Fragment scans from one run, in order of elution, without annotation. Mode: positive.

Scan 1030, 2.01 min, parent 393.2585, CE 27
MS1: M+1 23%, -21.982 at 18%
strong (>30%): 393.2584
weak (<5%): 376.2574

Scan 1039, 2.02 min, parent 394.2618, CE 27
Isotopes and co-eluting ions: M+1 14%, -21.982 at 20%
strong (>30%): 394.2618
weak (<5%): 84.0801 89.0590 195.1208 207.1652 294.2782 377.2598

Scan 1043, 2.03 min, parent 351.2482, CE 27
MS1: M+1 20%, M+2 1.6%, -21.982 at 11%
strong (>30%): 351.2481
weak (<5%): 153.0878

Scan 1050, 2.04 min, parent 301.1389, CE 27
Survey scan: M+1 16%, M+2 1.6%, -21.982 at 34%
strong (>30%): 283.2805
medium (5-30%): 100.0751 301.1389

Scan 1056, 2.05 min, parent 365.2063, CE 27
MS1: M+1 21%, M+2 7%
strong (>30%): 92.9993 148.8194 148.8303 148.8400 148.8501 148.8613 151.9724 156.0872 160.9389 181.9794 203.0510 277.1394 343.7224

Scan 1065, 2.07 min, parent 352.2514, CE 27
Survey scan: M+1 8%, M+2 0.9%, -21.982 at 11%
strong (>30%): 352.2514
weak (<5%): 173.5013

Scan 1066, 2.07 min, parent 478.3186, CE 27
strong (>30%): 306.2770 478.3185
medium (5-30%): 337.2646
weak (<5%): 200.1994 335.2556 336.2591

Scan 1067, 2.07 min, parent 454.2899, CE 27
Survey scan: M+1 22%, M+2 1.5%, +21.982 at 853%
strong (>30%): 282.2772

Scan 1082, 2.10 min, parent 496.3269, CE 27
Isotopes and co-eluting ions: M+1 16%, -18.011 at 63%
strong (>30%): 184.0721 185.0756 186.0764
medium (5-30%): 104.1065
weak (<5%): 478.3165 496.3268

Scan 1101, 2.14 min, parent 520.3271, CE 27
strong (>30%): 184.0722

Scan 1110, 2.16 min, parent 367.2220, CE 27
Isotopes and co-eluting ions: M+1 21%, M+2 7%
strong (>30%): 137.0254 201.7653 203.0190

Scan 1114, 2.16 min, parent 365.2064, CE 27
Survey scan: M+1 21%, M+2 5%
strong (>30%): 98.9007 108.8700 116.0082 154.1100 162.1020 163.1682 165.1301 207.2200 208.8611 286.6912 347.2560

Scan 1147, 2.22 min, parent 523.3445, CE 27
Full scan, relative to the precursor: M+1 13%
strong (>30%): 184.0724 185.0757 186.0765
medium (5-30%): 187.0798
weak (<5%): 338.2750

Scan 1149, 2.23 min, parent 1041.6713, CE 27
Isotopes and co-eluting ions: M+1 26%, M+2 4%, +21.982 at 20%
strong (>30%): 184.0722
medium (5-30%): 185.0756 186.0764 520.3367 521.3400 522.3427

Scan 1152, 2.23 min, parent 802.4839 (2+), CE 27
strong (>30%): 146.9808 483.2450 542.3182
medium (5-30%): 86.0960 337.2715 359.2531 484.2483 543.3215

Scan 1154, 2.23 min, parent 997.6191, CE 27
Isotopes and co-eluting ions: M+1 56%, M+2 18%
strong (>30%): 184.0722
medium (5-30%): 520.3366

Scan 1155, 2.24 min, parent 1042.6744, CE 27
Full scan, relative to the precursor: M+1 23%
strong (>30%): 184.0721
medium (5-30%): 185.0756 186.0764 521.3398 522.3423

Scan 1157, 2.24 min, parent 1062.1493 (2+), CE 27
strong (>30%): 483.2450 542.3183
medium (5-30%): 146.9809 543.3216

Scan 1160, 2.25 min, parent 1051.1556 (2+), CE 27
strong (>30%): 184.0721 483.2448 520.3362 542.3181
medium (5-30%): 86.0959 104.1064 146.9808 198.0876 337.2713 502.3253 521.3392 543.3220 790.9862 1051.1530

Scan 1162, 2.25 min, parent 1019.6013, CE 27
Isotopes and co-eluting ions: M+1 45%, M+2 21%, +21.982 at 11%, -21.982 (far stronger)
strong (>30%): 146.9808 483.2448 542.3180
medium (5-30%): 86.0959 184.0720 337.2713 359.2528

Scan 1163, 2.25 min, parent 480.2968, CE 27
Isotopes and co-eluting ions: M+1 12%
strong (>30%): 339.2776
medium (5-30%): 308.2930 337.2715 338.2748

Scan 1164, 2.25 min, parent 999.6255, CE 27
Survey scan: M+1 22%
strong (>30%): 184.0721
medium (5-30%): 185.0755 186.0764 521.3395 522.3423
weak (<5%): 520.3362

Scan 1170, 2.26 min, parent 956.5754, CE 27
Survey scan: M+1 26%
strong (>30%): 337.2713 338.2747

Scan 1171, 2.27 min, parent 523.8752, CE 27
strong (>30%): 184.0723 185.0757 186.0764
medium (5-30%): 187.0798 339.2872
weak (<5%): 86.0960

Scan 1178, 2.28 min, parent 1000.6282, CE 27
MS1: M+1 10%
strong (>30%): 184.0720
medium (5-30%): 185.0755 186.0764 521.3393 522.3425
weak (<5%): 337.2714

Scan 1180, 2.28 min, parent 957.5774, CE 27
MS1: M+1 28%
strong (>30%): 337.2713 338.2747 339.2776

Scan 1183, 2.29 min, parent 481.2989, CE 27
strong (>30%): 309.2961 338.2748 340.2804
medium (5-30%): 308.2931 337.2715 339.2776

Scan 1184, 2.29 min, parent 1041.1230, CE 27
strong (>30%): 184.0724
medium (5-30%): 185.0754 520.3371 521.3404

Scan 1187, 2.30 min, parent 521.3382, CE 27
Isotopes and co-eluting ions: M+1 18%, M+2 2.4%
strong (>30%): 184.0724
medium (5-30%): 185.0751

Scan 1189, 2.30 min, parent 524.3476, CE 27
strong (>30%): 339.2870
medium (5-30%): 184.0721 185.0757 186.0765 187.0798

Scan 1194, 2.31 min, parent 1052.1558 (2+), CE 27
strong (>30%): 104.1064 184.0721 483.2452 542.3184
medium (5-30%): 86.0960 146.9808 185.0755 198.0876 337.2711 484.2479 520.3365 521.3389 543.3205 791.9888

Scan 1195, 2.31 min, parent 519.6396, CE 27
strong (>30%): 184.0721

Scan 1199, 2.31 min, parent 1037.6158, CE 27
strong (>30%): 184.0721
medium (5-30%): 104.1064 518.3215 520.3364

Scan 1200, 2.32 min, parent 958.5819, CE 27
strong (>30%): 337.2713 338.2748 339.2777
medium (5-30%): 340.2807

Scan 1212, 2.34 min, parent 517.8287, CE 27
strong (>30%): 184.0721
medium (5-30%): 104.1064
weak (<5%): 500.3118

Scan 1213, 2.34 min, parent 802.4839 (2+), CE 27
strong (>30%): 146.9809 483.2450 542.3182
medium (5-30%): 86.0961 173.5020 337.2719 359.2546 484.2484 543.3214

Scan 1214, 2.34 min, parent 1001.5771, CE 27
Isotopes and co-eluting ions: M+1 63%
strong (>30%): 184.0721 337.2714
medium (5-30%): 185.0757 186.0764 339.2874

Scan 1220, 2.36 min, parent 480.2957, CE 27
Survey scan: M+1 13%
strong (>30%): 308.2928 339.2776
medium (5-30%): 337.2715 338.2749

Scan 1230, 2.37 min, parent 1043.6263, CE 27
strong (>30%): 184.0720
medium (5-30%): 185.0755 186.0764 520.3362

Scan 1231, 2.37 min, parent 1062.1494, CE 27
strong (>30%): 146.9808 483.2448 542.3181
medium (5-30%): 86.0960 337.2713 359.2534 484.2483 543.3213

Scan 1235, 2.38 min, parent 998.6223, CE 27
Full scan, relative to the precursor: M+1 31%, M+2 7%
strong (>30%): 184.0722
medium (5-30%): 185.0755 520.3366 521.3398

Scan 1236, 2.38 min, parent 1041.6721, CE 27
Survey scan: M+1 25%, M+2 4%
strong (>30%): 184.0721
medium (5-30%): 185.0756 186.0764 520.3364 521.3397 522.3425

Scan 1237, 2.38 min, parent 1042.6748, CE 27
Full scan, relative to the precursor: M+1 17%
strong (>30%): 184.0721
medium (5-30%): 185.0756 186.0764 521.3395 522.3422

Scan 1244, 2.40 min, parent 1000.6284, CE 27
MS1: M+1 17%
strong (>30%): 184.0721
medium (5-30%): 185.0756 186.0763 521.3395 522.3428
weak (<5%): 337.2716 338.2749

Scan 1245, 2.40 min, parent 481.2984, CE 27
strong (>30%): 309.2960 338.2747 340.2804
medium (5-30%): 308.2928 337.2714 339.2777
weak (<5%): 95.0850

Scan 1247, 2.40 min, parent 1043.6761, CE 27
strong (>30%): 184.0720
medium (5-30%): 185.0755 186.0763 520.3362

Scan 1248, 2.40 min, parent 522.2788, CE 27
strong (>30%): 184.0723 185.0755
medium (5-30%): 186.0764
weak (<5%): 104.1065

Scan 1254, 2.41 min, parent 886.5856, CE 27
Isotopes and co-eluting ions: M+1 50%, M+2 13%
strong (>30%): 337.2712

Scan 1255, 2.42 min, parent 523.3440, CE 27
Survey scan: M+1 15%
strong (>30%): 184.0722 185.0757 186.0765
medium (5-30%): 104.1064 187.0798 505.3348 523.3453

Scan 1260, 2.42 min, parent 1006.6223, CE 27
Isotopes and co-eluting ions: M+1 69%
strong (>30%): 184.0721
medium (5-30%): 104.1064 483.2450 502.3257 520.3364 542.3180
weak (<5%): 146.9809

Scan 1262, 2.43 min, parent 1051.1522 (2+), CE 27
strong (>30%): 104.1064 184.0721 483.2447 520.3361 542.3181
medium (5-30%): 173.4994 198.0873 337.2718 502.3271 521.3402 531.3230 543.3223 790.9871 1051.1484

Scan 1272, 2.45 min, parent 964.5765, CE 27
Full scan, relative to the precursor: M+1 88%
strong (>30%): 337.2713

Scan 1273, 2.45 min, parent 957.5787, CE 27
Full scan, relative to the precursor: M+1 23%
strong (>30%): 337.2713 338.2747 339.2777

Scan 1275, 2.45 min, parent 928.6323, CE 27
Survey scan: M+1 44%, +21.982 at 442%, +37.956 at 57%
strong (>30%): 184.0721
medium (5-30%): 104.1064 502.3261 520.3363

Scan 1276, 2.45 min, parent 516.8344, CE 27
strong (>30%): 179.9810 455.1818 473.1946
medium (5-30%): 136.9392 146.9806 192.8888 319.1920 363.2020 407.0062 408.9576 431.3867 456.1885 457.2296 474.1999

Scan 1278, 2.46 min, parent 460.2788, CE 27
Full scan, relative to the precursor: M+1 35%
strong (>30%): 92.0794 103.0386 110.9445 116.9542 155.0095 263.2353 274.9949 306.2781 392.1153 407.7872 407.8647 435.5247 450.4294
medium (5-30%): 112.1355

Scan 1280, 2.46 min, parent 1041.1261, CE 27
strong (>30%): 184.0722
medium (5-30%): 104.1065 185.0755 502.3260 503.3294 520.3365 521.3397

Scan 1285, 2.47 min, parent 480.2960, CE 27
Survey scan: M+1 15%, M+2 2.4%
strong (>30%): 308.2928 339.2776
medium (5-30%): 337.2713 338.2747

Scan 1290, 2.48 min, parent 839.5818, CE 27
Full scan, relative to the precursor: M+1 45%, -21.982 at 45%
strong (>30%): 431.2847

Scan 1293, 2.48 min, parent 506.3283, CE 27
strong (>30%): 376.1725 377.1754 433.2377
medium (5-30%): 184.0719 320.1100 321.1129 375.1693 432.2348 489.3000

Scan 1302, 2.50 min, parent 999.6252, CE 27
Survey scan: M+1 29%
strong (>30%): 184.0721
medium (5-30%): 104.1064 185.0756 186.0763 503.3293 520.3362 521.3395 522.3425
weak (<5%): 105.1097 502.3261 504.3311

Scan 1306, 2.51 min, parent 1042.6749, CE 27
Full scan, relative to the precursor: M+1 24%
strong (>30%): 104.1064 184.0720
medium (5-30%): 105.1097 185.0756 186.0763 483.2444 484.2485 503.3289 520.3365 521.3394 522.3425 523.3448
weak (<5%): 86.0958 504.3315

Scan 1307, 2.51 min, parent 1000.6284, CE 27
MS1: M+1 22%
strong (>30%): 184.0721
medium (5-30%): 104.1064 105.1097 185.0756 186.0764 337.2718 520.3365 521.3394 522.3419 523.3453
weak (<5%): 504.3322 522.2542

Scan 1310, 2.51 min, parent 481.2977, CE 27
strong (>30%): 309.2961 338.2747 340.2804
medium (5-30%): 308.2927 337.2715 339.2777

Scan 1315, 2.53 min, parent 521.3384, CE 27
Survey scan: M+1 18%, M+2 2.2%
strong (>30%): 104.1066 184.0724
medium (5-30%): 105.1098 185.0755 503.3298 521.3403

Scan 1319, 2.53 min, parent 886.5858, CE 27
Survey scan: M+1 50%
strong (>30%): 337.2713
weak (<5%): 460.2790

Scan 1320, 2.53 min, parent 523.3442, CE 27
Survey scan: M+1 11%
strong (>30%): 104.1065 184.0722 185.0757 186.0765
medium (5-30%): 105.1098 187.0798 505.3347 523.3452
weak (<5%): 86.0960 338.2747

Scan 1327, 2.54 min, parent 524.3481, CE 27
strong (>30%): 339.2871
medium (5-30%): 184.0722 186.0764
weak (<5%): 88.0389 265.2509

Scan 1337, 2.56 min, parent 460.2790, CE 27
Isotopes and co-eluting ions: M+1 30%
strong (>30%): 127.1498 155.0093 224.8890 263.2355 302.9451 306.2766 363.7953

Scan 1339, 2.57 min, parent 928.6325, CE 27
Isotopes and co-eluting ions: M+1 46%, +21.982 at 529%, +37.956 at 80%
strong (>30%): 104.1064 184.0721 520.3363
medium (5-30%): 502.3261

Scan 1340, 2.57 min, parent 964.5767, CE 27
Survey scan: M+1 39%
strong (>30%): 337.2713
medium (5-30%): 460.2777 478.2906

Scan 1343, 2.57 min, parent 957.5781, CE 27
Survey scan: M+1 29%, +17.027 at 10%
strong (>30%): 337.2715 338.2749 339.2777
medium (5-30%): 461.2834 479.2927
weak (<5%): 306.2772 478.2896 480.2983

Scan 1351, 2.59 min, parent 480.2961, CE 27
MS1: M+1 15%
strong (>30%): 308.2931 339.2776
medium (5-30%): 337.2715 338.2748

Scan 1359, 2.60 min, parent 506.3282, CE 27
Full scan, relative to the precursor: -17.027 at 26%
strong (>30%): 376.1727 377.1755 433.2380
medium (5-30%): 321.1125 365.2659 375.1695 432.2351 489.3002
weak (<5%): 88.0389 320.1105

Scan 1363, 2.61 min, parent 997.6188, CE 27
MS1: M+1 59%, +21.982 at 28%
strong (>30%): 184.0722 520.3365
medium (5-30%): 104.1065 502.3261

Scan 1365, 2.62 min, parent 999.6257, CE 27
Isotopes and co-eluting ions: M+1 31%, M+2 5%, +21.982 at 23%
strong (>30%): 104.1064 184.0722
medium (5-30%): 105.1097 185.0757 186.0766 337.2711 502.3262 503.3292 504.3329 520.3365 521.3398 522.2534 522.3427
weak (<5%): 461.2018

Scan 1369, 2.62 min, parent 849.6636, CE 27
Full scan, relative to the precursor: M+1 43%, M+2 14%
strong (>30%): 184.0721 520.3363
medium (5-30%): 104.1064 502.3259

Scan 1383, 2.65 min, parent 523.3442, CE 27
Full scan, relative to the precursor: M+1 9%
strong (>30%): 104.1064 184.0722 185.0757 186.0765
medium (5-30%): 105.1098 187.0798 338.2749 505.3346 523.3453
weak (<5%): 86.0960

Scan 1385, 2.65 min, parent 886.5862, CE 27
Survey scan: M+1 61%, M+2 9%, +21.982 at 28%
strong (>30%): 337.2713
medium (5-30%): 104.1065 146.9805 483.2447 542.3178
weak (<5%): 306.2770 460.2799 478.2897

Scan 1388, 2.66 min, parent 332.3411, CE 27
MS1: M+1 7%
strong (>30%): 332.3407
weak (<5%): 88.0753 106.0857 107.0890 314.3305

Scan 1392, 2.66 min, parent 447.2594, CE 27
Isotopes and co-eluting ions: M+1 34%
strong (>30%): 91.0567 148.8403 149.0436 344.2233 361.0231 362.2338 386.2352 447.2585
medium (5-30%): 148.8303 148.8510 148.8617 167.0543 343.0134 359.0252

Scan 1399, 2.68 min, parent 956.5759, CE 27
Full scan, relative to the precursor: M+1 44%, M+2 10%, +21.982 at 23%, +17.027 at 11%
strong (>30%): 337.2714 338.2748
weak (<5%): 460.2790 461.2828 479.2935

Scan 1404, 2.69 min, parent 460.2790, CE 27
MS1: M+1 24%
strong (>30%): 103.0381 140.1694 155.0093 155.9173 159.1150 178.0623 218.8528 316.8769 346.3817 408.6909

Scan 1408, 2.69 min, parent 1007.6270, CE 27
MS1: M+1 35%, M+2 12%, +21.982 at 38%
strong (>30%): 184.0721
medium (5-30%): 104.1064 146.9806 185.0757 483.2450 503.3310 520.3359 521.3396 542.3192
weak (<5%): 148.8446 484.2487 502.3270

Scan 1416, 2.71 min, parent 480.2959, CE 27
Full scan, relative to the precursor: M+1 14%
strong (>30%): 308.2930 339.2775
medium (5-30%): 337.2713 338.2748
weak (<5%): 95.0851

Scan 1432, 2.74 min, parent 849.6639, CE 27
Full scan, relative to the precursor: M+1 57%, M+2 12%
strong (>30%): 184.0720 520.3361
medium (5-30%): 104.1064 502.3260

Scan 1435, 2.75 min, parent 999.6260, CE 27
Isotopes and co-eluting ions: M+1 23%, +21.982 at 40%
strong (>30%): 184.0720 522.2529
medium (5-30%): 104.1064 185.0759 186.0765 337.2716 461.2006 520.3358 521.3400 522.3430
weak (<5%): 502.3258 503.3290

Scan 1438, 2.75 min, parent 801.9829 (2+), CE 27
strong (>30%): 104.1064 483.2447 542.3179
medium (5-30%): 86.0960 146.9807 173.4953 173.5048 337.2718 484.2489 543.3220

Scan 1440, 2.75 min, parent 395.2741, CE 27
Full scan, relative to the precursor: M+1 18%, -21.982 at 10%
strong (>30%): 395.2739
weak (<5%): 148.8396 148.8497 227.1987 228.2023

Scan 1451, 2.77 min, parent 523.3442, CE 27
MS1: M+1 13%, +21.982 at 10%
strong (>30%): 104.1065 184.0721 185.0757 186.0764
medium (5-30%): 105.1098 187.0798 338.2749 462.2042 505.3351 523.3448
weak (<5%): 86.0961

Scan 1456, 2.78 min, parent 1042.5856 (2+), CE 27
strong (>30%): 104.1064 483.2446 484.2478 542.3183 543.3212
medium (5-30%): 146.9805 148.8258 148.8386 148.8484 173.4961 184.0722 520.3347 521.3403 522.3442

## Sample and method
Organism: Helicoverpa armigera
Mass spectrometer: Thermo Fusion Tribrid Orbitrap
Time: mid response (12-24 h)
Method: positive mode
Material: whole larvae
Medium: artificial diet
Treatment: artificial diet (control)
This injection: sample source: Mid
Project: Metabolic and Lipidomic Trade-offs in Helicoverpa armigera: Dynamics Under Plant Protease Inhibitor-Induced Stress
